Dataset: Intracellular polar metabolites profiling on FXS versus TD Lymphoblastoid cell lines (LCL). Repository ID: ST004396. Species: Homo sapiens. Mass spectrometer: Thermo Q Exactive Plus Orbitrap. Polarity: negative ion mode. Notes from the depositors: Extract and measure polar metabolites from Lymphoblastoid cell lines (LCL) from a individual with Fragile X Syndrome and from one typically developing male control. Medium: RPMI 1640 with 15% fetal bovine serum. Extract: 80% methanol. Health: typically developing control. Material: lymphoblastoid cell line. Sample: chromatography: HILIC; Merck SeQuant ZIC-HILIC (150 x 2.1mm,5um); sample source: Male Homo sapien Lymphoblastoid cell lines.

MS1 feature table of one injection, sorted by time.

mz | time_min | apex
113.023 | 8.02 | 3.0e5
404.015 | 8.02 | 8.0e4
213.077 | 8.02 | 6.9e4
169.123 | 8.02 | 6.3e4
382.551 | 8.02 | 6.3e4
167.107 | 8.02 | 5.0e4
112.050 | 8.04 | 2.0e5
208.985 | 8.04 | 1.1e5
203.020 | 8.04 | 8.7e4
127.039 | 8.04 | 5.8e4
286.981 | 8.04 | 5.4e4
421.066 | 8.05 | 1.4e5
127.050 | 8.07 | 3.9e5
181.965 | 8.07 | 1.2e5
137.023 | 8.07 | 8.0e4
83.012 | 8.07 | 8.0e4
181.028 | 8.07 | 8.0e4
176.057 | 8.07 | 7.5e4
167.071 | 8.07 | 6.9e4
201.113 | 8.07 | 6.0e4
382.048 | 8.07 | 5.5e4
202.035 | 8.07 | 5.2e4
325.126 | 8.09 | 3.4e5
74.992 | 8.09 | 1.6e5
113.060 | 8.09 | 1.1e5
383.100 | 8.09 | 1.0e5
436.113 | 8.09 | 8.2e4
493.053 | 8.09 | 6.6e4
288.076 | 8.09 | 6.2e4
297.973 | 8.09 | 6.0e4
267.233 | 8.09 | 5.3e4
471.071 | 8.10 | 2.8e5
313.113 | 8.10 | 4.5e4
73.028 | 8.12 | 3.8e5
231.099 | 8.12 | 1.1e5
135.055 | 8.12 | 9.4e4
138.981 | 8.12 | 8.1e4
122.014 | 8.12 | 5.5e4
335.096 | 8.12 | 5.5e4
213.113 | 8.12 | 4.8e4
